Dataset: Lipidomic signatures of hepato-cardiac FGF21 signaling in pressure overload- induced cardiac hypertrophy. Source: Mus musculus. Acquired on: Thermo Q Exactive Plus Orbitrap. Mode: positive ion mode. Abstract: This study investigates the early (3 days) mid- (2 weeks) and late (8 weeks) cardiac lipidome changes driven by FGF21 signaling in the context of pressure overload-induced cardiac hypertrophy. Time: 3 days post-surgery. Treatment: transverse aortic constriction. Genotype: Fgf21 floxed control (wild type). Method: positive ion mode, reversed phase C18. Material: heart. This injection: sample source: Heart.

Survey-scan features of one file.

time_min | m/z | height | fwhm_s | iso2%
7.95 | 633.524 | 5.4e5 | 10 | 10
7.95 | 777.536 | 3.7e5 | 7 | -
7.95 | 630.509 | 2.0e5 | 8 | -
7.95 | 836.588 | 1.4e5 | 12 | -
7.95 | 390.276 | 1.2e5 | 9 | -
7.95 | 852.649 | 1.0e5 | 17 | -
7.95 | 840.621 | 8.9e4 | 18 | -
7.95 | 304.175 | 7.5e4 | 47 | -
7.95 | 745.615 | 6.8e4 | 8 | -
7.95 | 540.535 | 6.8e4 | 14 | -
7.95 | 436.342 | 6.3e4 | 48 | -
7.97 | 804.554 | 1.1e6 | 11 | -
7.97 | 814.556 | 5.1e5 | 21 | -
7.97 | 838.559 | 3.3e5 | 21 | 17
7.97 | 854.637 | 2.4e5 | 13 | -
7.97 | 516.332 | 9.5e4 | 50 | -
7.97 | 831.461 | 8.9e4 | 16 | -
7.97 | 736.528 | 8.7e4 | 10 | -
7.97 | 180.102 | 7.9e4 | 64 | -
7.97 | 694.497 | 7.8e4 | 54 | -
7.97 | 416.214 | 6.7e4 | 25 | -
7.97 | 540.447 | 6.6e4 | 24 | -
7.97 | 372.274 | 6.6e4 | 57 | -
7.97 | 168.102 | 6.2e4 | 29 | -
7.98 | 718.575 | 8.8e5 | 31 | 12
7.98 | 242.284 | 1.2e5 | 72 | -
7.98 | 699.825 | 9.8e4 | 12 | -
7.98 | 344.243 | 9.0e4 | 55 | -
7.98 | 272.185 | 6.9e4 | 58 | -
8.00 | 812.499 | 2.3e5 | 12 | -
8.00 | 868.654 | 2.2e5 | 13 | 20
8.00 | 1209.783 | 2.1e5 | 9 | -
8.00 | 699.156 | 1.2e5 | 14 | -
8.00 | 300.144 | 7.8e4 | 57 | -
8.00 | 830.463 | 6.4e4 | 9 | -
8.01 | 740.604 | 5.6e5 | 10 | -
8.01 | 816.621 | 1.2e5 | 34 | -
8.01 | 424.363 | 1.2e5 | 71 | -
8.01 | 844.619 | 8.8e4 | 15 | -
8.01 | 524.619 | 8.2e4 | 13 | -
8.01 | 524.869 | 7.4e4 | 15 | -
8.01 | 781.556 | 6.8e4 | 18 | -
8.03 | 424.487 | 2.2e5 | 106 | -
8.03 | 864.622 | 1.3e5 | 30 | -
8.03 | 214.227 | 1.2e5 | 59 | -
8.03 | 376.232 | 1.0e5 | 31 | -
8.03 | 329.005 | 7.9e4 | 70 | -
8.03 | 880.655 | 7.3e4 | 8 | -
8.03 | 304.211 | 7.0e4 | 64 | -
8.03 | 848.627 | 6.9e4 | 17 | -
8.03 | 358.258 | 6.8e4 | 32 | -
8.03 | 490.337 | 6.2e4 | 32 | -
8.04 | 368.424 | 2.5e5 | 79 | -
8.04 | 332.206 | 1.1e5 | 25 | -
8.04 | 362.217 | 1.1e5 | 39 | -
8.04 | 406.279 | 1.0e5 | 33 | -
8.04 | 402.248 | 7.0e4 | 31 | -
8.04 | 306.191 | 6.8e4 | 43 | -
8.06 | 591.535 | 3.2e5 | 12 | -
8.06 | 818.508 | 1.5e5 | 14 | -
8.06 | 699.490 | 1.4e5 | 15 | -
8.06 | 780.575 | 1.3e5 | 12 | -
8.06 | 404.264 | 1.2e5 | 32 | -
8.06 | 418.279 | 1.0e5 | 35 | -
8.06 | 196.133 | 9.7e4 | 70 | -
8.06 | 320.206 | 9.3e4 | 42 | -
8.06 | 818.565 | 9.0e4 | 10 | -
8.06 | 328.196 | 8.5e4 | 69 | -
8.06 | 446.311 | 8.1e4 | 46 | -
8.06 | 478.389 | 7.9e4 | 32 | -
8.06 | 330.263 | 6.9e4 | 48 | -
8.06 | 376.269 | 6.4e4 | 59 | -
8.06 | 460.326 | 6.1e4 | 52 | -
8.08 | 186.058 | 6.3e5 | 61 | -
8.08 | 460.268 | 1.6e5 | 32 | -
8.08 | 828.551 | 1.5e5 | 15 | -
8.08 | 318.191 | 1.2e5 | 33 | -
8.08 | 290.268 | 1.2e5 | 51 | -
8.08 | 167.118 | 1.1e5 | 58 | -
8.08 | 374.253 | 1.0e5 | 29 | -
8.08 | 362.253 | 9.0e4 | 44 | -
8.08 | 844.583 | 9.0e4 | 12 | -
8.08 | 416.373 | 8.5e4 | 57 | -
8.08 | 416.300 | 7.0e4 | 57 | -
8.08 | 473.264 | 6.6e4 | 16 | -
8.08 | 434.311 | 6.3e4 | 22 | -
8.08 | 206.102 | 6.2e4 | 34 | -
8.08 | 404.300 | 6.0e4 | 17 | -
8.10 | 780.552 | 1.6e5 | 18 | -
8.10 | 208.133 | 9.8e4 | 32 | -
8.10 | 302.305 | 9.5e4 | 56 | -
8.10 | 378.248 | 9.3e4 | 31 | -
8.10 | 769.547 | 8.9e4 | 5 | -
8.10 | 462.306 | 8.9e4 | 32 | -
8.10 | 448.290 | 8.3e4 | 46 | -
8.10 | 805.642 | 8.2e4 | 11 | -
8.10 | 302.196 | 7.7e4 | 25 | -
8.10 | 388.211 | 7.1e4 | 19 | -
8.10 | 837.647 | 6.9e4 | 4 | -
8.10 | 434.274 | 6.9e4 | 28 | -
8.10 | 176.139 | 6.0e4 | 14 | -
8.11 | 364.232 | 1.1e5 | 46 | -
8.11 | 840.587 | 8.6e4 | 12 | -
8.11 | 316.211 | 8.0e4 | 50 | -
8.11 | 195.138 | 7.3e4 | 24 | -
8.13 | 772.528 | 3.4e5 | 10 | -
8.13 | 706.541 | 3.0e5 | 8 | -
8.14 | 171.185 | 1.2e6 | 41 | -
8.14 | 458.376 | 2.5e5 | 8 | 27
8.14 | 800.628 | 2.3e5 | 14 | -
8.14 | 826.644 | 1.5e5 | 14 | -
8.14 | 360.237 | 1.1e5 | 35 | -
8.14 | 719.606 | 9.8e4 | 11 | -
8.14 | 334.222 | 9.7e4 | 50 | -
8.14 | 229.227 | 9.0e4 | 52 | -
8.14 | 390.284 | 8.4e4 | 39 | -
8.14 | 330.336 | 7.3e4 | 40 | -
8.14 | 288.180 | 6.8e4 | 63 | -
8.14 | 211.193 | 6.7e4 | 15 | -
8.14 | 227.175 | 6.3e4 | 67 | -
8.16 | 178.122 | 2.2e5 | 57 | -
8.16 | 346.310 | 1.7e5 | 131 | -
8.16 | 178.159 | 1.6e5 | 116 | -
8.16 | 152.107 | 1.3e5 | 35 | -
8.16 | 352.232 | 1.0e5 | 21 | -
8.16 | 390.248 | 1.0e5 | 32 | -
8.16 | 848.613 | 9.9e4 | 14 | -
8.16 | 225.209 | 9.9e4 | 15 | -
8.16 | 420.259 | 8.4e4 | 22 | -
8.16 | 386.253 | 6.2e4 | 33 | -
8.18 | 346.222 | 1.3e5 | 31 | -
8.18 | 769.558 | 1.2e5 | 7 | -
8.18 | 348.237 | 1.0e5 | 33 | -
8.18 | 392.264 | 9.6e4 | 32 | -
8.18 | 284.206 | 6.8e4 | 24 | -
8.18 | 780.531 | 6.5e4 | 6 | -
8.18 | 358.367 | 6.3e4 | 61 | -
8.19 | 764.558 | 4.4e5 | 13 | -
8.19 | 162.076 | 1.8e5 | 75 | -
8.19 | 801.632 | 1.2e5 | 12 | -
8.19 | 632.525 | 1.1e5 | 8 | -
8.19 | 226.180 | 1.1e5 | 60 | -
8.19 | 932.622 | 8.6e4 | 10 | -
8.21 | 788.521 | 3.7e5 | 13 | -
8.21 | 921.669 | 1.7e5 | 10 | -
8.21 | 655.566 | 1.5e5 | 9 | -
8.21 | 830.639 | 1.3e5 | 10 | -
8.21 | 396.331 | 1.2e5 | 69 | -
8.21 | 879.622 | 1.1e5 | 10 | -
8.21 | 366.248 | 9.5e4 | 32 | -
8.21 | 853.642 | 7.1e4 | 13 | -
8.23 | 629.551 | 2.8e5 | 11 | -
8.23 | 906.606 | 1.5e5 | 9 | -
8.23 | 935.685 | 1.1e5 | 10 | -
8.23 | 258.279 | 8.5e4 | 58 | -
8.25 | 852.658 | 2.7e5 | 8 | -
8.25 | 826.574 | 2.2e5 | 8 | -
8.25 | 798.542 | 1.2e5 | 6 | -
8.25 | 388.269 | 1.1e5 | 33 | -
8.25 | 369.428 | 9.3e4 | 57 | -
8.25 | 402.284 | 8.0e4 | 51 | -
8.25 | 863.646 | 8.0e4 | 9 | -
8.25 | 822.542 | 7.1e4 | 8 | -
8.25 | 408.259 | 6.9e4 | 22 | -
8.26 | 172.189 | 1.6e5 | 115 | -
8.26 | 152.070 | 1.3e5 | 40 | -
8.26 | 486.355 | 1.3e5 | 71 | -
8.26 | 832.564 | 9.9e4 | 8 | -
8.28 | 746.510 | 4.4e5 | 6 | -
8.28 | 713.833 | 1.7e5 | 9 | -
8.28 | 193.122 | 7.0e4 | 33 | -
8.28 | 1070.243 | 6.8e4 | 6 | -
8.28 | 600.468 | 6.1e4 | 14 | -
8.29 | 892.653 | 1.5e6 | 6 | 17
8.29 | 779.615 | 5.0e5 | 8 | -
8.29 | 390.310 | 4.1e5 | 6 | -
8.29 | 872.555 | 3.4e5 | 14 | -
8.29 | 856.560 | 3.0e5 | 29 | -
8.29 | 878.637 | 2.0e5 | 5 | -
8.29 | 283.175 | 1.4e5 | 88 | -
8.29 | 851.590 | 6.6e4 | 10 | -
8.29 | 708.512 | 6.3e4 | 32 | -
8.30 | 777.563 | 1.2e6 | 12 | -
8.30 | 800.559 | 8.6e5 | 11 | -
8.30 | 807.609 | 3.0e5 | 7 | -
8.30 | 535.876 | 2.1e5 | 8 | -
8.30 | 709.501 | 1.1e5 | 6 | -
8.32 | 732.556 | 5.3e5 | 6 | -
8.34 | 1448.045 | 3.5e5 | 4 | -
8.34 | 1280.356 | 3.3e5 | 7 | -
8.34 | 536.127 | 2.7e5 | 6 | -
8.34 | 583.508 | 2.5e5 | 9 | -
8.36 | 656.526 | 2.1e5 | 6 | -
8.38 | 208.771 | 9.3e5 | 13 | -
8.38 | 833.809 | 7.7e5 | 6 | -
8.38 | 834.860 | 5.7e5 | 16 | -
8.38 | 818.570 | 3.9e5 | 7 | -
8.38 | 226.120 | 3.2e5 | 9 | -
8.40 | 833.604 | 7.2e5 | 9 | -
8.40 | 835.264 | 4.3e5 | 9 | -
8.40 | 209.024 | 3.6e5 | 8 | -
8.40 | 833.581 | 3.2e5 | 14 | -
8.40 | 935.718 | 2.8e5 | 8 | -
8.40 | 195.139 | 2.0e5 | 12 | -
8.40 | 484.384 | 1.9e5 | 58 | -
8.40 | 208.397 | 1.4e5 | 7 | -
8.42 | 835.387 | 7.5e5 | 14 | -
8.42 | 834.322 | 7.1e5 | 10 | -
8.42 | 208.522 | 2.7e5 | 10 | -
8.45 | 833.796 | 3.8e5 | 14 | -
8.48 | 819.612 | 5.3e5 | 16 | -
8.48 | 780.591 | 3.0e5 | 9 | -
8.48 | 225.131 | 2.0e5 | 35 | -
8.50 | 768.554 | 1.3e6 | 9 | -
8.50 | 1262.889 | 1.8e5 | 9 | -
8.50 | 195.659 | 1.3e5 | 9 | -
8.53 | 860.594 | 1.5e6 | 10 | -
8.53 | 863.561 | 2.9e5 | 5 | -
8.53 | 605.550 | 2.4e5 | 13 | -
8.53 | 1465.165 | 2.2e5 | 7 | -
8.53 | 1458.086 | 1.7e5 | 6 | -
8.53 | 195.684 | 1.5e5 | 8 | -
8.53 | 178.159 | 1.5e5 | 32 | -
8.56 | 790.773 | 5.1e5 | 12 | -
8.56 | 791.778 | 4.7e5 | 10 | -
8.56 | 696.578 | 4.1e5 | 9 | -
8.56 | 367.307 | 2.0e5 | 10 | -
8.56 | 172.189 | 1.6e5 | 11 | -
8.56 | 1149.832 | 1.3e5 | 8 | -
8.58 | 1484.103 | 1.1e6 | 10 | 40
8.58 | 195.547 | 3.5e5 | 11 | -
8.58 | 789.766 | 3.0e5 | 10 | -
8.58 | 368.424 | 2.2e5 | 36 | -
8.58 | 150.128 | 2.1e5 | 39 | -
8.58 | 195.122 | 1.7e5 | 10 | -
8.58 | 195.544 | 1.6e5 | 11 | -
8.58 | 816.590 | 1.5e5 | 33 | -
8.58 | 570.457 | 1.1e5 | 8 | -
8.58 | 804.060 | 1.0e5 | 5 | -
8.58 | 151.096 | 6.3e4 | 9 | -
8.60 | 224.128 | 1.2e6 | 20 | -
8.60 | 780.553 | 6.4e5 | 10 | -
8.60 | 574.917 | 3.3e5 | 10 | -
8.60 | 212.212 | 2.5e5 | 31 | -
8.60 | 239.148 | 2.4e5 | 34 | -
8.60 | 873.559 | 1.8e5 | 12 | -
8.60 | 1230.342 | 1.7e5 | 6 | -
8.60 | 1490.110 | 1.5e5 | 8 | 77
8.60 | 388.269 | 1.1e5 | 9 | -
8.60 | 735.219 | 8.6e4 | 6 | -
8.60 | 606.553 | 7.5e4 | 8 | -
8.60 | 436.777 | 6.9e4 | 6 | -
8.62 | 186.058 | 4.1e5 | 36 | -
8.62 | 772.524 | 3.3e5 | 14 | -
8.62 | 1223.864 | 1.5e5 | 7 | -
8.62 | 812.544 | 1.2e5 | 11 | -
8.62 | 882.605 | 9.6e4 | 9 | -
8.62 | 1479.153 | 9.0e4 | 9 | -
8.62 | 540.447 | 7.9e4 | 19 | -
8.62 | 219.138 | 7.3e4 | 9 | -
8.62 | 773.612 | 6.9e4 | 12 | -
8.62 | 269.210 | 6.2e4 | 17 | -
8.63 | 806.606 | 1.2e6 | 14 | 14
8.63 | 892.631 | 1.8e5 | 8 | -
8.63 | 158.154 | 1.6e5 | 30 | -
8.63 | 575.921 | 1.0e5 | 6 | -
8.63 | 274.164 | 9.9e4 | 14 | -
8.63 | 460.269 | 9.0e4 | 6 | -
8.63 | 222.148 | 8.7e4 | 22 | -
8.65 | 841.576 | 1.9e5 | 24 | -
8.65 | 878.637 | 1.9e5 | 13 | -
8.65 | 778.606 | 1.4e5 | 9 | -
8.65 | 486.355 | 1.4e5 | 13 | -
8.65 | 838.549 | 1.1e5 | 7 | -
8.65 | 185.983 | 1.0e5 | 27 | -
8.65 | 170.096 | 8.9e4 | 7 | -
8.65 | 502.315 | 6.9e4 | 9 | -
8.65 | 309.226 | 6.9e4 | 5 | -
8.65 | 360.237 | 6.6e4 | 8 | -
8.65 | 344.243 | 6.5e4 | 12 | -
8.65 | 392.287 | 6.1e4 | 17 | -
8.65 | 302.196 | 6.0e4 | 11 | -
8.66 | 792.620 | 5.3e5 | 9 | -
8.66 | 653.111 | 1.6e5 | 16 | -
8.66 | 482.405 | 1.5e5 | 31 | -
8.66 | 238.227 | 1.5e5 | 30 | -
8.66 | 424.363 | 1.3e5 | 13 | -
8.66 | 186.185 | 7.4e4 | 13 | -
8.66 | 362.217 | 7.4e4 | 15 | -
8.66 | 332.206 | 6.8e4 | 13 | -
8.67 | 438.378 | 1.5e5 | 26 | -
8.67 | 807.070 | 1.0e5 | 6 | -
8.67 | 168.102 | 8.9e4 | 20 | -
8.67 | 665.516 | 7.8e4 | 4 | -
8.67 | 318.315 | 7.7e4 | 21 | -
8.67 | 284.331 | 7.1e4 | 21 | -
8.67 | 226.159 | 6.9e4 | 7 | -
8.67 | 614.484 | 6.6e4 | 23 | -
8.69 | 758.555 | 1.9e5 | 8 | -
8.69 | 526.431 | 1.1e5 | 30 | -
8.69 | 182.165 | 1.0e5 | 26 | -
8.69 | 328.196 | 8.7e4 | 24 | -
8.69 | 1192.832 | 8.6e4 | 5 | -
8.69 | 195.149 | 6.3e4 | 6 | -
8.70 | 840.574 | 3.7e5 | 23 | -
8.70 | 837.546 | 1.9e5 | 23 | -
8.70 | 178.122 | 1.8e5 | 18 | -
8.70 | 344.227 | 1.5e5 | 32 | -
8.70 | 302.305 | 8.9e4 | 21 | -
8.70 | 402.284 | 7.0e4 | 15 | -
8.70 | 186.196 | 6.9e4 | 13 | -
8.71 | 1236.872 | 1.0e5 | 6 | -
8.71 | 186.851 | 9.5e4 | 16 | -
8.71 | 1186.356 | 8.5e4 | 4 | -
8.71 | 204.138 | 7.6e4 | 18 | -
8.71 | 341.304 | 7.2e4 | 9 | -
8.73 | 152.107 | 1.9e5 | 19 | -
8.73 | 162.076 | 1.8e5 | 29 | -
8.73 | 195.122 | 1.4e5 | 7 | -
8.73 | 1206.341 | 1.3e5 | 11 | -
8.73 | 318.191 | 1.1e5 | 12 | -
8.73 | 1199.363 | 9.3e4 | 7 | -
8.73 | 719.579 | 8.7e4 | 16 | -
8.73 | 180.102 | 8.6e4 | 19 | -
8.73 | 162.127 | 7.7e4 | 12 | -
8.73 | 425.490 | 6.7e4 | 14 | -
8.73 | 500.371 | 6.7e4 | 13 | -
8.74 | 1434.088 | 1.6e5 | 9 | 44
8.74 | 1492.184 | 1.3e5 | 16 | -
8.74 | 242.284 | 1.1e5 | 28 | -
8.74 | 820.077 | 8.6e4 | 8 | -
8.74 | 284.170 | 7.4e4 | 8 | -
8.74 | 487.506 | 6.1e4 | 7 | -
8.75 | 171.149 | 6.2e5 | 22 | -
8.75 | 1497.154 | 3.5e5 | 15 | -
8.75 | 848.614 | 2.0e5 | 12 | -
8.75 | 864.574 | 1.8e5 | 18 | -
8.75 | 300.201 | 1.4e5 | 30 | -
8.75 | 658.542 | 1.2e5 | 21 | -
8.75 | 282.279 | 9.1e4 | 15 | -
8.75 | 489.834 | 8.5e4 | 8 | -
8.75 | 730.575 | 8.4e4 | 6 | -
8.75 | 372.274 | 7.4e4 | 11 | -
8.77 | 171.185 | 1.1e6 | 29 | -
8.77 | 718.575 | 2.4e5 | 12 | -
8.77 | 388.253 | 1.8e5 | 39 | -
8.77 | 722.510 | 1.6e5 | 10 | -
8.77 | 1199.864 | 1.5e5 | 11 | -
8.77 | 175.123 | 1.3e5 | 36 | -
8.77 | 227.127 | 1.0e5 | 14 | -
8.77 | 1205.840 | 9.5e4 | 10 | -
8.77 | 850.555 | 8.3e4 | 6 | -
8.77 | 290.268 | 7.6e4 | 11 | -
8.79 | 210.196 | 1.9e5 | 32 | -
8.79 | 1491.181 | 1.5e5 | 12 | -
8.79 | 199.075 | 1.4e5 | 14 | -
8.79 | 652.778 | 1.4e5 | 9 | -
8.79 | 660.489 | 1.1e5 | 16 | -
8.79 | 653.446 | 1.1e5 | 8 | -
8.79 | 765.524 | 9.9e4 | 18 | -
8.79 | 1200.365 | 9.8e4 | 12 | -
8.79 | 327.007 | 9.1e4 | 8 | -
8.79 | 199.192 | 7.8e4 | 14 | -
8.79 | 275.277 | 7.2e4 | 14 | -
8.79 | 770.557 | 6.9e4 | 5 | -
8.79 | 687.576 | 6.3e4 | 12 | -
8.79 | 374.253 | 6.2e4 | 12 | -
8.79 | 199.209 | 6.1e4 | 4 | -
8.80 | 1460.103 | 1.0e6 | 10 | 50
8.80 | 758.611 | 7.1e5 | 11 | -
8.80 | 798.540 | 4.2e5 | 18 | -
8.80 | 563.056 | 3.7e5 | 11 | -
8.80 | 844.079 | 3.3e5 | 12 | -
8.80 | 779.602 | 2.7e5 | 7 | -
8.80 | 1162.857 | 2.5e5 | 11 | -
8.80 | 572.436 | 1.7e5 | 29 | -
8.80 | 419.315 | 1.6e5 | 32 | -
8.80 | 195.122 | 1.4e5 | 11 | -
8.80 | 1163.358 | 1.3e5 | 10 | -
8.80 | 559.508 | 1.1e5 | 6 | -
8.80 | 1482.086 | 1.1e5 | 15 | -
8.80 | 535.876 | 1.1e5 | 9 | -
8.80 | 208.133 | 1.1e5 | 7 | -
8.80 | 167.118 | 9.6e4 | 29 | -
8.80 | 234.097 | 7.3e4 | 19 | -
8.80 | 170.117 | 6.5e4 | 9 | -
8.80 | 577.518 | 6.2e4 | 15 | -
8.81 | 164.143 | 4.6e5 | 36 | -
8.81 | 772.073 | 2.4e5 | 10 | -
8.81 | 563.725 | 2.0e5 | 7 | -
8.81 | 759.897 | 1.9e5 | 16 | -
8.81 | 535.625 | 1.7e5 | 10 | -
8.81 | 214.227 | 1.3e5 | 11 | -
8.81 | 861.703 | 1.2e5 | 10 | -
8.81 | 1151.362 | 1.1e5 | 7 | -
8.81 | 713.831 | 1.1e5 | 13 | -
8.81 | 556.442 | 8.9e4 | 20 | -
8.81 | 297.242 | 8.3e4 | 22 | -
8.81 | 165.091 | 6.4e4 | 16 | -
8.81 | 542.565 | 6.3e4 | 11 | -
